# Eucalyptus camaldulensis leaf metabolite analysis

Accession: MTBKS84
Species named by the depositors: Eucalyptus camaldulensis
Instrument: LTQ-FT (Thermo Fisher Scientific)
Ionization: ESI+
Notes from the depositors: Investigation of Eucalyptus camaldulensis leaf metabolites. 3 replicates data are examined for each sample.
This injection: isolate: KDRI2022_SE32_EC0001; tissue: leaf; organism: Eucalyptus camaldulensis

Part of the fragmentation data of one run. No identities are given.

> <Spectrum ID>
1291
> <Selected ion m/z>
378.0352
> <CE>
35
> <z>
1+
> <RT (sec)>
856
Ion m/z,I
309.976,100.0

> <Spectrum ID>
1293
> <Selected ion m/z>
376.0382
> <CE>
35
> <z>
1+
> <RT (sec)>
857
Ion m/z,I
308.021,100.0

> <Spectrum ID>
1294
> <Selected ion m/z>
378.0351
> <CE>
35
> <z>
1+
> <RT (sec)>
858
Ion m/z,I
309.946,100.0

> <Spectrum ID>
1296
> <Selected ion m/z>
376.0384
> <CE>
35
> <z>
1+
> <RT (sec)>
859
Ion m/z,I
307.983,100.0

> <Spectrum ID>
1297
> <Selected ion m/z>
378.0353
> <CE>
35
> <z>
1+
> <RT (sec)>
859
Ion m/z,I
309.971,100.0

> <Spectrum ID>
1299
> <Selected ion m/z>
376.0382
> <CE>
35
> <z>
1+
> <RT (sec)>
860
Ion m/z,I
307.954,100.0

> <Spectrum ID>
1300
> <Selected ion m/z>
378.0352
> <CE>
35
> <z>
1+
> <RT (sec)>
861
Ion m/z,I
309.962,100.0

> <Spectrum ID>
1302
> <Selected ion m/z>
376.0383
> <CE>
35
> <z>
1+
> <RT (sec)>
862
Ion m/z,I
307.984,100.0

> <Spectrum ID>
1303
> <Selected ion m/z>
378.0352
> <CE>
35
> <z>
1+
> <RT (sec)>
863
Ion m/z,I
309.961,100.0

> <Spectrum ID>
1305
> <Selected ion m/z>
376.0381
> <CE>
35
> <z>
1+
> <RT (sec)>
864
Ion m/z,I
307.968,100.0

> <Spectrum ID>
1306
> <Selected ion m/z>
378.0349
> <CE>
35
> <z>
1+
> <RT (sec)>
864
Ion m/z,I
309.977,100.0

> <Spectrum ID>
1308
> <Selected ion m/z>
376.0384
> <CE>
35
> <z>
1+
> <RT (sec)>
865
Ion m/z,I
307.945,100.0

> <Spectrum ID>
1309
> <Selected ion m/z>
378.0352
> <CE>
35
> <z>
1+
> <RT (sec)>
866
Ion m/z,I
309.965,100.0

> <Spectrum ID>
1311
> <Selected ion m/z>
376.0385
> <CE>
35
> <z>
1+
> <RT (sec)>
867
Ion m/z,I
307.988,100.0

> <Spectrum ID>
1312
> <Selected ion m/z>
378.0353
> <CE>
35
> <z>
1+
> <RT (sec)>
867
Ion m/z,I
309.978,100.0

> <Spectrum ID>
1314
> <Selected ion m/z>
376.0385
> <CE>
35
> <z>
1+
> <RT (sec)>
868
Ion m/z,I
264.434,2.0
307.989,100.0

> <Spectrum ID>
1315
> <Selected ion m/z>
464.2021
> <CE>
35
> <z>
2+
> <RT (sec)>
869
Ion m/z,I
242.151,15.2
353.035,100.0
447.145,2.1

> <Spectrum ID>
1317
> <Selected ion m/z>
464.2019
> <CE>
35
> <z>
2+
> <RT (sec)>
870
Ion m/z,I
242.134,18.2
353.021,100.0

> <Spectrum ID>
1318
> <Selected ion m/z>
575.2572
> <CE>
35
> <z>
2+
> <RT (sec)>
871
Ion m/z,I
310.357,17.2
338.030,18.3
353.085,78.5
363.471,35.2
393.210,20.2
399.101,19.4
413.149,96.4
415.291,14.3
439.051,17.0
447.163,15.9
449.402,16.1
457.049,23.9
464.304,21.0
476.224,17.4
481.604,17.0
485.419,30.0
488.093,20.9
489.619,33.0
499.512,23.5
501.228,14.6
515.150,100.0
527.292,17.4
529.017,81.8
531.479,20.5
536.790,22.5
539.095,23.8
545.118,14.1
546.409,46.6
547.235,22.0
549.247,26.0
550.595,15.0
551.727,45.2
554.977,28.8
557.389,52.2
558.159,17.4
566.486,80.9

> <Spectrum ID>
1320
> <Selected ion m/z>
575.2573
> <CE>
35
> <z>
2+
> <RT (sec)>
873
Ion m/z,I
321.164,11.6
353.150,34.9
363.233,22.4
371.304,15.6
395.233,18.4
411.216,17.4
413.101,43.3
425.558,12.5
426.918,26.0
429.565,12.0
430.921,31.3
446.933,17.4
455.477,11.8
485.163,12.5
486.443,12.9
494.979,39.7
495.696,39.6
500.979,29.4
507.124,26.9
513.495,53.1
515.026,45.7
517.308,18.1
529.105,99.5
531.331,15.3
537.209,23.5
539.112,19.8
546.635,15.6
547.386,18.0
548.062,12.5
549.509,59.3
553.170,47.8
555.038,52.3
557.138,100.0
558.251,16.4
566.033,14.1
566.979,38.7

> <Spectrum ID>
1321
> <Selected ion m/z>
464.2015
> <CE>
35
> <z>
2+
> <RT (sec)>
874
Ion m/z,I
242.201,17.0
353.035,100.0

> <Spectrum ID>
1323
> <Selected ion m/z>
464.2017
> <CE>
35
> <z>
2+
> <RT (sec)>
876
Ion m/z,I
242.171,19.0
353.038,100.0
447.258,2.0

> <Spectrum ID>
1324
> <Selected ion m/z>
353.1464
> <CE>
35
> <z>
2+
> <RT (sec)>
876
Ion m/z,I
212.088,3.3
242.099,100.0

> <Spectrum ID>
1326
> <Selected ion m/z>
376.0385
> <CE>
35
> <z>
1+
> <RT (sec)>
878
Ion m/z,I
264.380,3.0
307.960,100.0

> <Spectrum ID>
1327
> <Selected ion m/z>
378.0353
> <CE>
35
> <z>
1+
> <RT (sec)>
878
Ion m/z,I
309.940,100.0

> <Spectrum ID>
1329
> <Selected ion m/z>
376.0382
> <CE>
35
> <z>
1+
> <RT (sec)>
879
Ion m/z,I
307.971,100.0

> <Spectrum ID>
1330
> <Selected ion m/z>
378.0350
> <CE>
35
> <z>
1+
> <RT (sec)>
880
Ion m/z,I
309.972,100.0

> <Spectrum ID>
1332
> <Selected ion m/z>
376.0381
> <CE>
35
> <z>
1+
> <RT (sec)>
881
Ion m/z,I
307.978,100.0

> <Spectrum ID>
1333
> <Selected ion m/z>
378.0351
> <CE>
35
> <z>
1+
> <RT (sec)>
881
Ion m/z,I
309.960,100.0

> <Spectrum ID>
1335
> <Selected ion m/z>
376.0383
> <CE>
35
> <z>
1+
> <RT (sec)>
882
Ion m/z,I
307.957,100.0
